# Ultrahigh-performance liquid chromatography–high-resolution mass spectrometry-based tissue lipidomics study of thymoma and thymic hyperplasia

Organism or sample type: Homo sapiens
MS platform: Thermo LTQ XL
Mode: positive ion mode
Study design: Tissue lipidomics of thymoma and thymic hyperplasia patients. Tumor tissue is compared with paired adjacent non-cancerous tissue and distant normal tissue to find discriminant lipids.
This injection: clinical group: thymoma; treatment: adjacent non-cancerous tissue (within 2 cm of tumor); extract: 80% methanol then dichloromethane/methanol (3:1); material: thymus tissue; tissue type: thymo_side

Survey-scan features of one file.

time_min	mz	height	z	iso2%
7.66	600.517	3.8e3	1	-
7.68	430.406	1.1e4	1	-
7.68	784.544	4.6e3	-	-
7.68	784.621	4.5e3	-	-
7.71	198.694	4.0e3	-	-
7.71	738.501	3.9e3	1	-
7.75	762.525	1.9e4	1	-
7.75	784.555	5.1e3	1	-
7.77	158.117	4.1e3	-	-
7.79	748.573	4.6e3	-	-
7.80	682.537	1.0e4	1	-
7.80	186.148	3.8e3	-	-
7.82	710.569	1.8e4	1	13
7.84	746.567	6.2e4	1	-
7.84	812.541	5.3e4	1	9
7.84	839.559	6.8e3	1	-
7.84	198.698	3.2e3	-	-
7.88	796.582	3.7e4	1	12
7.88	880.587	1.3e4	1	-
7.90	774.598	3.1e4	1	10
7.90	838.556	1.6e4	-	-
7.90	196.807	7.0e3	-	-
7.90	692.556	4.6e3	1	-
7.93	794.774	3.1e3	-	-
7.95	611.165	1.1e4	-	-
7.95	564.533	7.0e3	-	-
7.95	198.696	4.9e3	-	-
7.95	611.124	3.2e3	-	-
7.97	638.213	6.6e4	1	21
7.97	800.612	5.2e3	-	-
7.97	634.537	3.7e3	-	-
7.98	152.548	4.2e3	-	-
7.98	614.193	4.0e3	-	-
8.00	750.540	1.1e4	1	-
8.00	611.212	8.7e3	1	32
8.00	610.153	8.2e3	1	87
8.00	612.208	7.1e3	-	-
8.00	610.236	6.9e3	-	-
8.00	610.133	4.9e3	-	-
8.00	611.140	4.8e3	1	-
8.00	568.592	4.1e3	-	-
8.00	768.552	3.3e3	-	-
8.00	616.170	3.2e3	-	-
8.00	565.535	3.1e3	-	-
8.02	610.257	3.8e3	-	-
8.02	464.371	3.4e3	-	-
8.04	612.162	5.3e3	-	-
8.04	611.217	5.0e3	-	-
8.04	325.219	4.1e3	-	-
8.04	133.104	3.3e3	-	-
8.04	610.102	3.3e3	-	-
8.07	502.291	1.4e4	1	-
8.07	632.521	5.7e3	1	-
8.07	552.532	3.6e3	-	-
8.09	610.227	4.3e3	-	-
8.13	149.128	3.1e3	-	-
8.14	660.553	8.2e3	-	-
8.14	584.523	7.7e3	1	-
8.14	196.808	6.8e3	-	-
8.16	782.567	3.8e4	1	-
8.16	660.637	1.7e4	1	-
8.16	820.617	4.8e3	1	-
8.16	129.101	3.3e3	-	-
8.16	537.165	3.1e3	-	-
8.18	766.535	2.1e4	-	-
8.18	196.154	4.6e3	-	-
8.18	523.598	4.0e3	-	-
8.18	833.599	3.5e3	-	-
8.20	113.107	5.8e4	-	-
8.20	143.154	1.1e4	-	-
8.22	111.091	4.3e4	-	-
8.22	324.216	2.8e4	-	-
8.22	103.122	1.6e4	-	-
8.24	530.345	1.6e4	-	-
8.24	567.580	8.7e3	-	-
8.24	718.571	7.1e3	-	-
8.24	196.803	6.1e3	-	-
8.24	614.185	3.1e3	-	-
8.25	594.580	6.7e4	1	4
8.25	724.524	9.3e3	1	-
8.25	136.061	6.6e3	-	-
8.27	522.522	3.1e4	1	5
8.29	115.122	4.5e4	-	-
8.29	792.549	4.1e3	1	-
8.29	198.691	3.9e3	-	-
8.31	522.594	9.6e3	-	-
8.31	470.418	3.1e3	-	-
8.35	104.106	2.2e4	-	-
8.35	798.597	4.7e3	-	-
8.36	604.579	2.3e4	1	8
8.36	768.551	1.3e4	1	14
8.38	311.330	5.9e3	-	-
8.38	548.537	3.7e3	-	-
8.40	103.111	2.4e4	-	-
8.40	268.299	2.0e4	1	-
8.40	196.809	6.6e3	-	-
8.42	708.480	9.8e3	1	-
8.42	269.283	3.2e3	-	-
8.44	737.544	5.3e4	1	-
8.44	708.540	1.1e4	1	-
8.44	807.612	5.7e3	-	-
8.44	551.295	4.4e3	-	-
8.44	709.482	4.1e3	-	-
8.44	735.528	3.4e3	-	-
8.44	813.608	3.4e3	-	-
8.45	754.535	1.5e4	1	-
8.45	607.371	6.2e3	-	-
8.45	731.488	5.2e3	-	-
8.47	663.452	5.4e4	1	9
8.47	836.614	1.2e4	1	-
8.47	906.603	1.1e4	1	-
8.47	777.566	4.5e3	-	-
8.49	659.542	1.1e4	1	-
8.49	685.432	5.2e3	1	-
8.49	773.534	4.5e3	1	-
8.49	775.551	3.5e3	1	-
8.49	808.616	3.5e3	-	-
8.51	610.539	5.7e4	1	-
8.51	582.507	3.7e4	1	5
8.51	764.571	1.6e4	1	13
8.51	478.291	1.2e4	1	-
8.51	700.526	6.5e3	1	-
8.51	680.459	3.9e3	-	-
8.51	709.545	3.9e3	-	-
8.52	686.570	3.8e4	1	8
8.52	680.498	5.8e3	-	-
8.52	429.303	3.7e3	-	-
8.54	658.539	3.2e4	-	-
8.54	708.448	3.4e3	-	-
8.56	719.603	6.3e3	1	-
8.56	631.578	3.4e3	-	-
8.56	608.373	3.2e3	-	-
8.58	495.232	3.6e3	-	-
8.60	684.554	2.2e4	1	-
8.60	378.999	4.6e3	-	-
8.61	712.585	2.8e4	1	11
8.61	175.163	4.7e3	-	-
8.63	116.143	3.8e4	-	-
8.63	141.113	1.1e4	-	-
8.63	294.981	5.3e3	-	-
8.67	145.169	6.5e4	-	-
8.69	611.606	4.4e3	1	-
8.71	752.555	3.5e4	-	-
8.71	726.541	1.7e4	1	-
8.71	273.493	4.7e3	-	-
8.74	520.506	2.9e4	-	-
8.74	196.799	8.2e3	-	-
8.76	753.558	1.4e4	-	-
8.76	734.856	5.8e3	-	-
8.76	560.498	5.6e3	1	-
8.76	1121.088	3.3e3	-	-
8.76	218.138	3.1e3	-	-
8.77	1076.027	9.0e3	1	26
8.77	745.554	7.9e3	-	-
8.77	734.372	5.3e3	3	-
8.77	794.784	4.2e3	-	-
8.77	734.909	4.2e3	2	-
8.79	734.627	3.5e4	-	-
8.79	734.472	1.4e4	1	-
8.79	734.803	6.8e3	-	-
8.79	538.541	3.9e3	-	-
8.79	734.839	3.9e3	2	-
8.79	731.664	3.8e3	-	-
8.81	735.594	5.4e4	-	-
8.81	814.556	5.2e4	1	11
8.81	756.548	3.6e4	1	-
8.81	838.555	1.1e4	1	-
8.81	521.509	9.4e3	-	-
8.81	726.546	8.6e3	1	-
8.81	538.533	7.8e3	-	-
8.81	745.063	7.7e3	-	-
8.81	918.521	7.3e3	-	-
8.81	735.440	6.8e3	-	-
8.81	734.323	6.7e3	2	-
8.81	734.893	5.5e3	2	-
8.81	183.770	5.4e3	-	-
8.81	770.048	3.5e3	-	-
8.81	735.162	3.2e3	-	-
8.82	183.644	1.8e4	-	-
8.82	196.801	1.5e4	-	-
8.82	735.519	1.2e4	-	-
8.82	735.500	9.2e3	1	-
8.82	798.596	6.6e3	1	-
8.82	429.322	6.3e3	-	-
8.82	984.514	6.3e3	-	-
8.82	734.289	5.7e3	1	-
8.82	734.878	5.2e3	2	-
8.82	734.335	5.0e3	2	-
8.82	734.996	4.9e3	-	-
8.82	734.925	4.6e3	2	-
8.82	1136.832	4.1e3	-	-
8.82	734.986	4.0e3	-	-
8.82	735.370	3.5e3	3	-
8.82	732.561	3.3e3	-	-
8.82	913.601	3.3e3	-	-
8.82	754.561	3.2e3	-	-
8.84	850.535	2.0e4	1	-
8.84	822.539	7.4e3	-	-
8.84	183.895	7.3e3	-	-
8.84	823.543	6.4e3	-	-
